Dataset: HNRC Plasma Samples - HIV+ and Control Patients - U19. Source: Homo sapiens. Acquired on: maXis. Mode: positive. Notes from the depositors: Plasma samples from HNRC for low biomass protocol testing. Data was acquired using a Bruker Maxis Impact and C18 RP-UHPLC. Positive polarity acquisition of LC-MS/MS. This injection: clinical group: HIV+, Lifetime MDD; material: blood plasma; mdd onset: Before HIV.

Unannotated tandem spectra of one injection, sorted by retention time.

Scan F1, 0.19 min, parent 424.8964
[381.0255,100.0] | [112.8957,47.3] | [134.0181,38.8] | [96.9219,34.3] | [323.0233,33.3] | [199.9904,31.8]
[214.0055,30.5] | [114.8943,28.4] | [255.0325,23.1] | [337.0346,17.8]

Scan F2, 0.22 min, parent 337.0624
[337.0617,100.0] | [204.0246,72.5] | [279.0566,69.8] | [132.0039,49.8] | [146.0197,35.7] | [203.0767,34.5]
[178.0089,27.6] | [175.0464,22.8] | [233.0503,20.9] | [261.0462,15.6]

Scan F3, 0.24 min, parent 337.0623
[337.0622,100.0] | [204.0247,80.4] | [279.0568,74.6] | [132.0035,55.6] | [203.0781,40.6] | [146.0185,33.9]
[178.0092,28.6] | [175.0460,25.8] | [233.0507,19.7] | [138.0534,14.3]

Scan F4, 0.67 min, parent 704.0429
[644.0112,100.0] | [645.0160,15.9] | [602.0226,9.8] | [646.0135,5.9] | [84.9604,4.2] | [622.0345,3.9]

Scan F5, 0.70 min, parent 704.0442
[644.0081,100.0] | [645.0157,12.6] | [622.0258,4.5] | [602.0226,4.2] | [685.9744,3.5]

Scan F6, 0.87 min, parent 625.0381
[622.0283,100.0] | [623.0312,19.0] | [540.0064,12.3] | [477.9893,4.5] | [558.0160,4.0] | [475.9933,2.8]
[393.9713,2.8] | [455.9883,2.4] | [413.9773,2.0] | [541.0096,1.7]

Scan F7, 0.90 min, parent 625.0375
[622.0286,100.0] | [623.0319,19.6] | [540.0062,12.2] | [477.9890,4.8] | [558.0174,4.3] | [393.9709,3.0]
[475.9944,2.7] | [455.9873,2.6] | [541.0084,1.8] | [413.9780,1.7]

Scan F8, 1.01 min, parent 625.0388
[622.0289,100.0] | [623.0318,18.7] | [540.0063,11.3] | [477.9897,4.2] | [558.0167,3.9] | [393.9710,2.4]
[475.9945,2.3] | [455.9871,2.2] | [541.0084,1.7] | [413.9780,1.5]

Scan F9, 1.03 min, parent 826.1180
[622.0297,100.0] | [188.0715,36.3] | [623.0312,17.4] | [205.0970,13.3] | [189.0750,4.0] | [624.0395,2.8]
[146.0595,2.7] | [159.0925,2.3] | [206.1021,2.1] | [644.0059,1.3]

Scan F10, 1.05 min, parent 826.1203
[622.0304,100.0] | [188.0712,35.1] | [623.0325,18.0] | [205.0974,11.6] | [189.0758,4.2] | [624.0251,2.2]
[540.0063,1.7] | [644.0136,1.3] | [146.0600,1.0]

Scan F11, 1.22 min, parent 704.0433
[644.0099,100.0] | [645.0165,16.1] | [602.0236,11.3] | [622.0348,3.6] | [646.0217,3.6] | [84.0804,3.1]

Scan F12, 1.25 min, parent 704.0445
[644.0082,100.0] | [602.0212,11.5] | [645.0133,11.3] | [622.0289,5.4]

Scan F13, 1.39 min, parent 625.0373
[622.0287,100.0] | [623.0318,19.2] | [540.0063,11.2] | [477.9893,4.1] | [558.0175,3.9] | [393.9713,2.5]
[455.9876,2.3] | [475.9945,2.2] | [541.0074,1.6] | [413.9771,1.5]

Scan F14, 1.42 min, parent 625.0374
[622.0289,100.0] | [623.0319,19.2] | [540.0065,11.8] | [477.9893,4.7] | [558.0162,3.8] | [393.9713,2.8]
[475.9933,2.5] | [455.9879,2.0] | [541.0088,1.7] | [413.9766,1.6]

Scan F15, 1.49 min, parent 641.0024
[602.0225,100.0] | [518.0059,18.5]

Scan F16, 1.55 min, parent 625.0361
[622.0284,100.0] | [623.0316,19.1] | [540.0059,12.2] | [477.9900,4.7] | [558.0165,4.3] | [393.9712,2.8]
[475.9932,2.7] | [455.9889,2.3] | [415.9730,1.8] | [541.0094,1.7]

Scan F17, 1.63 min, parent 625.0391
[622.0289,100.0] | [623.0320,18.2] | [540.0063,11.1] | [477.9898,4.4] | [558.0164,3.5] | [475.9949,2.4]
[393.9721,2.4] | [455.9885,2.1] | [541.0096,1.7] | [413.9774,1.6]

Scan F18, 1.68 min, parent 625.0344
[622.0285,100.0] | [623.0310,18.4] | [540.0060,12.1] | [477.9902,5.1] | [558.0164,4.1] | [393.9719,2.8]
[475.9950,2.7] | [455.9888,2.4] | [413.9767,1.8] | [541.0086,1.7]

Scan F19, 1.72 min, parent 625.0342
[622.0286,100.0] | [623.0314,18.3] | [540.0064,12.6] | [477.9889,4.8] | [558.0167,3.7] | [393.9718,3.1]
[475.9943,2.6] | [455.9873,2.1] | [331.9559,1.6] | [413.9778,1.6]

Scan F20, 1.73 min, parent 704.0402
[644.0122,100.0] | [645.0103,23.1] | [602.0189,9.9] | [582.0148,5.0] | [622.0203,4.6] | [685.9686,4.2]

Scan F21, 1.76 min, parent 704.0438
[644.0103,100.0] | [645.0178,15.5] | [602.0225,9.9] | [646.0232,5.8] | [84.0832,4.4]

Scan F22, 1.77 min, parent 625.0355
[622.0286,100.0] | [623.0310,19.3] | [540.0067,11.4] | [477.9903,4.2] | [558.0177,3.6] | [475.9927,2.5]
[393.9706,2.4] | [455.9877,2.3] | [541.0096,1.6] | [413.9774,1.6]

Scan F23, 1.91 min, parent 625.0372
[622.0288,100.0] | [623.0320,18.8] | [540.0064,12.1] | [477.9899,4.3] | [558.0178,3.9] | [475.9945,2.9]
[393.9718,2.6] | [455.9875,2.5] | [541.0093,1.8] | [413.9776,1.7]

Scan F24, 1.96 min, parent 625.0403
[622.0287,100.0] | [623.0314,19.1] | [540.0063,12.5] | [477.9890,4.5] | [558.0170,4.2] | [455.9871,2.7]
[475.9946,2.7] | [393.9715,2.6] | [413.9781,1.8] | [415.9739,1.7]

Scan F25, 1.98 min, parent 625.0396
[622.0287,100.0] | [623.0324,17.9] | [540.0066,11.7] | [477.9898,4.3] | [558.0161,4.0] | [393.9714,2.5]
[475.9945,2.4] | [455.9887,2.3] | [413.9778,1.8] | [541.0102,1.7]

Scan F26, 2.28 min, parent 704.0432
[644.0104,100.0] | [602.0303,14.4] | [645.0158,11.8] | [622.0405,5.7] | [84.0819,4.9]

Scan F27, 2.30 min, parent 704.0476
[644.0105,100.0] | [645.0100,17.4] | [622.0319,6.2] | [602.0198,6.2]

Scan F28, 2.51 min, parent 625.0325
[622.0290,100.0] | [623.0322,19.2] | [540.0065,12.0] | [558.0170,4.0] | [477.9904,4.0] | [475.9937,2.7]
[455.9869,2.2] | [393.9712,2.2] | [413.9773,1.8] | [541.0090,1.7]

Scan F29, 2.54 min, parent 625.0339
[622.0285,100.0] | [623.0314,19.3] | [540.0064,12.6] | [477.9897,4.5] | [558.0178,4.1] | [475.9949,3.0]
[393.9714,2.7] | [455.9880,2.6] | [415.9725,1.9] | [413.9779,1.9]

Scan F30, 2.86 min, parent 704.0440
[644.0094,100.0] | [645.0120,15.8] | [602.0210,11.8] | [84.0823,6.7] | [622.0322,3.2]

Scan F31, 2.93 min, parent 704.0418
[644.0119,100.0] | [645.0099,12.1] | [602.0238,10.9] | [622.0259,5.7] | [84.0802,5.6]

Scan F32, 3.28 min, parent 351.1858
[239.1148,100.0] | [167.0935,35.2] | [195.0892,34.5] | [110.0723,28.9] | [166.0614,23.1] | [222.0883,20.7]
[70.0661,17.3] | [136.0755,14.8] | [221.1027,10.6] | [211.1206,9.7]

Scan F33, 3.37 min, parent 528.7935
[364.2140,100.0] | [187.1443,74.9] | [528.7937,65.6] | [364.7171,41.1] | [175.1214,19.3] | [86.0979,15.9]
[355.7008,13.3] | [215.1418,11.7] | [169.1367,9.8] | [251.1639,9.5]

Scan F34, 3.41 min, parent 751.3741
[751.3739,100.0] | [261.0904,11.4] | [175.1189,11.0] | [233.0990,8.3] | [500.2708,6.0] | [622.0244,5.2]
[656.3522,3.9] | [659.3494,3.9] | [259.1403,3.6] | [657.3277,3.5]

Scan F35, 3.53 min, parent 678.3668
[173.1291,100.0] | [201.1225,29.2] | [642.3588,26.0] | [258.1462,20.3] | [175.1212,11.6] | [327.1687,11.3]
[174.1331,10.9] | [240.1351,10.4] | [643.3649,9.0] | [339.2034,6.9]

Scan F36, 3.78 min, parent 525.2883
[525.2876,100.0] | [470.2563,8.5] | [175.1185,6.4] | [70.0652,4.9] | [136.0792,4.1] | [86.0962,3.3]
[402.2188,3.0] | [470.7513,3.0] | [486.2278,2.9] | [112.0868,2.6]

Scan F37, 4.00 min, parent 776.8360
[684.3494,100.0] | [480.2565,91.8] | [333.1869,84.5] | [497.2007,54.2] | [240.1347,50.6] | [685.3508,45.1]
[175.1196,44.6] | [246.1552,38.4] | [337.1493,34.2] | [740.2822,32.5]

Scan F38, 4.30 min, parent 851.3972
[344.1822,100.0] | [471.1832,78.1] | [585.2643,58.8] | [215.1403,53.8] | [187.1448,42.9] | [585.7628,34.3]
[457.2655,30.8] | [682.2791,24.6] | [86.0972,22.9] | [175.1207,17.7]

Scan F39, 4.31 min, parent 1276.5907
[344.1828,100.0] | [1169.5275,52.9] | [471.1852,42.8] | [1276.5935,40.8] | [215.1399,37.7] | [1048.4617,34.9]
[1170.5203,30.1] | [1048.9694,24.6] | [457.2656,22.0] | [187.1450,18.6]

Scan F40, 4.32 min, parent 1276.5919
[344.1832,100.0] | [1169.5219,63.5] | [215.1387,48.0] | [1276.5911,43.4] | [1170.5291,35.4] | [471.1848,33.6]
[457.2675,29.5] | [1047.9626,29.3] | [345.1853,26.6] | [187.1463,23.9]

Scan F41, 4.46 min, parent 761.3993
[201.1243,100.0] | [229.1192,75.8] | [387.1881,45.3] | [379.2088,43.1] | [369.1782,34.0] | [286.1417,27.8]
[482.2592,26.6] | [187.1439,19.9] | [341.1824,17.8] | [175.1193,16.2]

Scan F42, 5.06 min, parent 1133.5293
[1008.9741,100.0] | [1009.4711,94.0] | [1133.5317,71.7] | [302.1497,51.0] | [221.1290,43.4] | [1009.9773,40.6]
[249.1240,30.1] | [449.2180,29.4] | [1010.4825,25.3] | [274.1575,23.0]

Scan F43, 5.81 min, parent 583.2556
[297.1248,100.0] | [583.2531,72.9] | [298.1268,22.3] | [558.0160,11.9] | [98.0060,4.7]

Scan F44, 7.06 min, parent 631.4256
[335.1900,100.0] | [353.2010,73.2] | [317.1771,39.8] | [336.1939,19.1] | [354.2032,13.2] | [318.1835,11.4]
[337.1927,4.4] | [355.2036,4.2] | [595.4019,4.0] | [337.2302,2.2]

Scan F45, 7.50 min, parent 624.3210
[622.0287,100.0] | [540.0062,11.5] | [477.9898,4.2] | [558.0177,3.8] | [475.9951,2.7] | [393.9711,2.3]
[455.9890,2.1] | [413.9789,1.7] | [541.0102,1.6] | [415.9744,1.6]

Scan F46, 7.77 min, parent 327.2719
[186.2231,100.0] | [77.0071,63.8] | [187.2250,39.5] | [184.2049,32.3] | [155.0304,28.2]

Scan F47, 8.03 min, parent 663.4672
[663.4648,100.0] | [317.1961,2.4]

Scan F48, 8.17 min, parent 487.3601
[487.3590,100.0] | [485.3172,7.5] | [485.1170,4.4]

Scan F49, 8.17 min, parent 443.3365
[443.3329,100.0] | [389.3499,14.7] | [175.1499,4.8] | [119.0883,4.7] | [223.0947,4.4]

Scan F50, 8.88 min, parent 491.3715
[491.3694,100.0] | [489.3584,14.0] | [268.1399,5.5] | [116.9937,4.5]

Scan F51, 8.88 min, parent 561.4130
[559.1302,100.0] | [561.4135,77.8] | [559.4076,7.9] | [339.2537,5.7] | [281.1710,5.2] | [340.2523,4.8]
[543.4036,3.8] | [283.1847,3.0] | [95.0878,2.5]

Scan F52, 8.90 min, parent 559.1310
[559.1320,100.0] | [357.0676,5.2] | [223.0644,3.9] | [225.0411,3.7] | [227.0434,3.6] | [281.1741,3.4]
[557.3862,3.2] | [224.0674,3.2] | [358.0709,2.8] | [301.0565,2.7]

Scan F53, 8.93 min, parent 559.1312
[559.1320,100.0] | [281.1697,7.5] | [357.0654,6.7] | [299.0635,5.9] | [287.0059,4.6] | [356.0742,4.5]
[358.0647,3.9] | [301.0693,3.8] | [223.0614,3.7] | [225.0444,3.5]

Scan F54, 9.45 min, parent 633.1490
[633.1509,100.0] | [357.0673,8.9] | [355.0695,5.6] | [356.0690,5.1] | [223.0629,3.3] | [225.0540,3.1]
[360.0346,3.0] | [301.0623,2.9] | [287.0074,2.8] | [299.0657,2.8]

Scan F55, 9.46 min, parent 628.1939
[355.0712,100.0] | [223.0646,54.6] | [299.0630,45.6] | [356.0721,33.5] | [285.0096,30.0] | [357.0688,22.0]
[359.0277,18.4] | [371.1017,18.2] | [281.0511,17.5] | [225.0428,15.3]

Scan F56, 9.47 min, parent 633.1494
[633.1497,100.0] | [357.0694,14.7] | [223.0647,7.2] | [301.0609,5.8] | [355.0675,5.4] | [356.0682,5.1]
[358.0680,4.7] | [225.0597,4.2] | [285.0127,4.0] | [224.0637,3.5]

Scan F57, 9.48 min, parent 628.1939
[355.0702,100.0] | [299.0638,52.4] | [223.0639,48.3] | [285.0091,42.1] | [356.0705,40.1] | [359.0298,29.1]
[371.1017,22.1] | [225.0422,21.7] | [357.0704,19.1] | [224.0650,14.6]

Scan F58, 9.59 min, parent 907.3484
[907.3502,100.0] | [886.3689,1.4] | [887.3759,1.0] | [283.0195,0.9]

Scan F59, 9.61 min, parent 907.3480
[907.3500,100.0] | [184.8895,1.5] | [283.0231,1.4] | [284.8114,1.4] | [739.3796,1.0] | [886.3642,1.0]

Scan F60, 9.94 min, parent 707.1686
[707.1682,100.0] | [357.0703,9.3] | [301.0568,4.5] | [299.0582,3.9] | [355.0732,3.9] | [361.0231,3.7]
[356.0774,3.4] | [223.0639,3.3] | [358.0648,2.9] | [372.1107,2.8]

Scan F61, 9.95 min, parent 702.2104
[355.0710,100.0] | [299.0630,50.1] | [359.0294,43.1] | [356.0732,36.5] | [223.0651,34.6] | [429.0902,29.1]
[285.0106,28.2] | [371.1003,26.0] | [357.0659,18.0] | [341.0211,14.5]

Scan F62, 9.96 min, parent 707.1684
[707.1689,100.0] | [357.0701,9.1] | [355.0715,8.6] | [356.0712,6.0] | [223.0636,5.3] | [431.0873,4.0]
[373.0987,3.9] | [361.0241,3.5] | [359.0290,3.5] | [301.0614,3.4]

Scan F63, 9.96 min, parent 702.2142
[355.0700,100.0] | [223.0648,47.2] | [359.0287,44.2] | [356.0706,39.5] | [299.0629,37.0] | [429.0883,25.7]
[285.0109,24.9] | [357.0674,22.9] | [371.1027,21.2] | [281.0518,17.2]

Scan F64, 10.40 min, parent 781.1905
[781.1863,100.0] | [355.0685,10.8] | [356.0726,10.0] | [357.0681,8.7] | [371.0984,6.8] | [299.0632,6.6]
[223.0640,6.4] | [373.0984,5.7] | [301.0629,5.2] | [431.0891,4.7]

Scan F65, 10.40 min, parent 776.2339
[355.0703,100.0] | [299.0629,44.6] | [371.1012,33.0] | [359.0272,32.9] | [223.0649,28.8] | [356.0710,24.7]
[429.0880,23.7] | [357.0680,22.9] | [285.0105,19.1] | [341.0172,13.0]

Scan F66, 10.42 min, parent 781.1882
[781.1875,100.0] | [357.0697,12.8] | [356.0717,11.2] | [355.0719,11.1] | [373.0992,5.5] | [223.0631,5.0]
[301.0602,4.7] | [299.0615,4.7] | [358.0686,4.4] | [285.0119,3.9]

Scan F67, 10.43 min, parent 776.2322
[355.0703,100.0] | [299.0628,45.2] | [356.0710,40.0] | [359.0285,38.3] | [223.0642,33.4] | [371.1014,31.1]
[357.0698,26.4] | [429.0905,25.9] | [285.0099,23.6] | [281.0517,16.8]

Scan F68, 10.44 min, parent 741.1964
[299.0619,100.0] | [359.0295,61.5] | [281.0519,51.5] | [167.0554,32.7] | [225.0444,31.8] | [239.0952,29.9]
[360.0294,27.2] | [341.0209,24.3] | [415.0419,23.9] | [147.0663,22.8]

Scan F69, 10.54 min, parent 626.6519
[623.0326,100.0] | [624.0336,96.0] | [625.0382,18.1] | [541.0087,16.8] | [542.0087,9.8] | [622.0287,8.7]
[476.9995,6.5] | [190.9012,5.7] | [475.9993,5.7] | [393.9702,4.4]

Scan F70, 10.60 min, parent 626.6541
[623.0316,100.0] | [624.0314,89.7] | [541.0117,16.3] | [355.0725,13.4] | [625.0375,11.5] | [622.0320,11.1]
[542.0190,8.9] | [478.9829,6.6] | [190.9034,6.4] | [394.9760,6.1]

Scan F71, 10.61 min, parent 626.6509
[623.0323,100.0] | [624.0339,98.7] | [541.0051,18.0] | [625.0399,12.5] | [542.0150,9.6] | [559.0205,8.1]
[355.0692,7.7] | [477.9919,7.5] | [622.0281,7.4] | [456.9860,7.3]

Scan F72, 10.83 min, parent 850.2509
[355.0709,100.0] | [371.1019,44.9] | [299.0635,39.5] | [356.0706,34.3] | [359.0283,33.6] | [429.0888,24.5]
[357.0678,23.0] | [223.0645,22.8] | [285.0100,17.2] | [445.1208,15.5]

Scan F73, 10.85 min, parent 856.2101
[856.2089,100.0] | [356.0698,46.8] | [357.0691,45.7] | [355.0699,40.6] | [371.1016,21.2] | [358.0697,21.1]
[431.0878,19.7] | [359.0316,18.0] | [299.0648,16.3] | [361.0266,16.0]

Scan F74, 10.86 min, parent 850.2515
[355.0701,100.0] | [371.1018,34.9] | [356.0710,32.6] | [299.0629,31.6] | [359.0290,28.3] | [223.0643,22.3]
[429.0887,22.3] | [357.0689,21.7] | [285.0104,17.0] | [372.1017,13.1]

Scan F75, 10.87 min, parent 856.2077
[856.2088,100.0] | [357.0697,63.0] | [355.0710,55.4] | [356.0716,44.9] | [358.0692,26.0] | [223.0654,23.5]
[371.1002,22.7] | [361.0254,22.4] | [373.1007,20.0] | [359.0308,19.6]

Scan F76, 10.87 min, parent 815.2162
[355.0698,100.0] | [299.0621,58.3] | [359.0287,39.5] | [356.0709,33.4] | [239.0945,31.8] | [285.0099,27.1]
[149.0452,24.0] | [415.0384,23.8] | [357.0681,22.2] | [225.0445,19.0]

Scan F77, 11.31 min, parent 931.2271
[929.2225,100.0] | [931.2234,73.1] | [357.0686,31.0] | [355.0695,29.9] | [356.0721,27.2] | [358.0684,21.3]
[373.0985,20.3] | [432.0898,17.1] | [431.0883,16.9] | [301.0605,14.0]

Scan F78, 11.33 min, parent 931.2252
[929.2255,100.0] | [931.2208,94.5] | [355.0707,37.3] | [357.0681,32.1] | [356.0750,32.0] | [299.0652,19.9]
[430.0920,17.2] | [362.0251,17.1] | [358.0703,15.4] | [431.0862,15.2]

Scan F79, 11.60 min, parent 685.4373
[685.4357,100.0] | [64.9782,1.6]

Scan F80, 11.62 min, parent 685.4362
[685.4359,100.0] | [123.0448,0.7]

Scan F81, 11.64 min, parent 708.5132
[663.4534,100.0] | [495.2718,98.8] | [607.3888,98.2] | [551.3315,95.4] | [552.3335,52.5] | [608.3928,50.5]
[496.2685,40.0] | [664.4585,36.2] | [665.4535,13.7] | [439.2115,13.0]

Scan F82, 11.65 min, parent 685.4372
[685.4359,100.0]

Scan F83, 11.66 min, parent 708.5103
[607.3909,100.0] | [551.3287,99.1] | [663.4565,76.2] | [495.2669,62.4] | [608.3911,42.3] | [664.4561,35.1]
[552.3342,29.5] | [496.2663,23.0] | [439.2047,18.5] | [609.3938,11.0]

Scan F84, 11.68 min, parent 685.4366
[685.4363,100.0]

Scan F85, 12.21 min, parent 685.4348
[685.4330,100.0] | [226.9504,10.1] | [132.9867,8.4] | [216.9233,7.6] | [175.0322,6.7] | [80.9469,5.1]
[205.0450,5.0] | [221.1209,4.8] | [683.3498,4.8] | [156.9864,4.7]

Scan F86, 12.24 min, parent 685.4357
[685.4353,100.0] | [683.6199,8.2] | [162.9970,6.8] | [201.0592,5.7] | [158.9637,5.2] | [135.0024,4.6]
[156.9874,4.4] | [175.0365,4.2] | [198.9930,4.1] | [683.5783,4.1]

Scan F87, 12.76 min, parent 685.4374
[685.4396,100.0] | [226.9512,12.5] | [158.9655,8.7] | [216.9231,7.6] | [181.0827,7.0] | [175.0336,7.0]
[272.0245,5.3] | [217.0839,5.1] | [90.9756,4.8] | [237.1076,4.6]

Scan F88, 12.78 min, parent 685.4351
[685.4381,100.0] | [90.9770,15.7] | [158.9644,12.1] | [226.9505,9.8] | [156.9864,8.8] | [550.9825,7.8]
[175.0352,7.3] | [216.9231,6.9] | [295.1585,6.6] | [343.2205,6.6]

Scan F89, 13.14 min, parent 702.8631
[226.9518,100.0] | [158.9647,20.7] | [362.9275,15.3] | [90.9788,6.7] | [294.9397,4.7] | [227.9533,4.5]
[430.9135,4.2] | [228.9572,1.8] | [306.8977,1.6] | [362.8596,1.2]

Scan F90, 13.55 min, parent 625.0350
[622.0287,100.0] | [623.0311,18.7] | [540.0062,12.3] | [477.9895,5.3] | [558.0159,4.1] | [393.9712,2.9]
[475.9941,2.6] | [455.9888,2.6] | [541.0096,1.7] | [413.9773,1.6]

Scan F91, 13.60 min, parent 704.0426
[644.0097,100.0] | [645.0131,15.2] | [622.0283,4.7] | [602.0268,4.6]

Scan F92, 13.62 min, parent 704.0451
[644.0106,100.0] | [645.0127,19.9] | [622.0363,10.1] | [602.0334,7.4] | [603.0220,5.2]

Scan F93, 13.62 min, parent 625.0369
[622.0286,100.0] | [623.0320,19.4] | [540.0065,12.2] | [477.9894,4.7] | [558.0169,4.3] | [393.9714,3.1]
[475.9955,2.9] | [455.9883,2.5] | [541.0084,2.0] | [415.9726,1.7]

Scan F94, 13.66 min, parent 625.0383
[622.0286,100.0] | [623.0321,19.7] | [540.0063,11.9] | [477.9898,4.5] | [558.0172,4.1] | [475.9948,2.8]
[393.9706,2.6] | [455.9882,2.0] | [415.9732,1.8] | [541.0098,1.7]
